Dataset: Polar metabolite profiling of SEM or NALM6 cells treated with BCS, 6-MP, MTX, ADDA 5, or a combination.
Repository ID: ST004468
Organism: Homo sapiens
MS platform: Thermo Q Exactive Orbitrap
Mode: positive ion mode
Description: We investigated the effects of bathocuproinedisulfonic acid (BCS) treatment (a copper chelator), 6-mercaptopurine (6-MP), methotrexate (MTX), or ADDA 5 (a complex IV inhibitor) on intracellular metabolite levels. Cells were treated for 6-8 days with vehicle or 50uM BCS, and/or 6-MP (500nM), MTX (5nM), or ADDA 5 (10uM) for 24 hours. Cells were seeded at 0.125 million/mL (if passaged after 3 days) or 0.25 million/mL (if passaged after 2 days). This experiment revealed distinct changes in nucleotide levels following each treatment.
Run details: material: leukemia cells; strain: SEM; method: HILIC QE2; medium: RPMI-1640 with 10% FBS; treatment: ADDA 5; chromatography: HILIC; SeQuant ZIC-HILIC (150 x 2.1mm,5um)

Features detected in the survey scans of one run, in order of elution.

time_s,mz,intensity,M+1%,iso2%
450,460.203,3.8e5,-,-
450,207.018,3.7e5,-,-
450,253.104,3.3e5,-,-
450,95.024,3.0e5,-,-
450,308.133,2.9e5,-,-
450,166.050,2.4e5,-,-
450,229.155,2.3e5,-,-
450,301.066,2.2e5,-,-
450,459.172,2.0e5,-,-
450,399.250,2.0e5,-,-
450,199.060,2.0e5,-,-
450,380.167,1.9e5,-,-
450,239.149,1.8e5,-,-
450,330.129,1.6e5,-,-
450,348.092,1.6e5,-,-
451,219.098,1.7e6,-,-
451,202.071,1.6e6,-,-
451,227.055,1.6e6,-,-
451,228.062,1.4e6,-,-
451,197.045,1.3e6,-,-
451,220.082,1.2e6,-,-
451,141.066,1.2e6,-,-
451,169.061,1.0e6,-,-
451,203.066,9.2e5,-,-
451,269.099,8.9e5,-,-
451,257.090,8.0e5,-,-
451,144.982,7.4e5,-,-
451,379.107,7.0e5,-,-
451,209.045,6.8e5,-,-
451,290.087,6.7e5,-,-
451,228.196,6.3e5,-,-
451,155.034,6.2e5,-,-
451,183.029,5.8e5,-,-
451,428.093,5.8e5,-,-
451,113.023,4.9e5,-,-
451,138.055,4.5e5,-,-
451,321.129,4.3e5,-,-
451,156.066,4.2e5,-,-
451,141.018,4.2e5,-,-
451,118.065,4.1e5,-,-
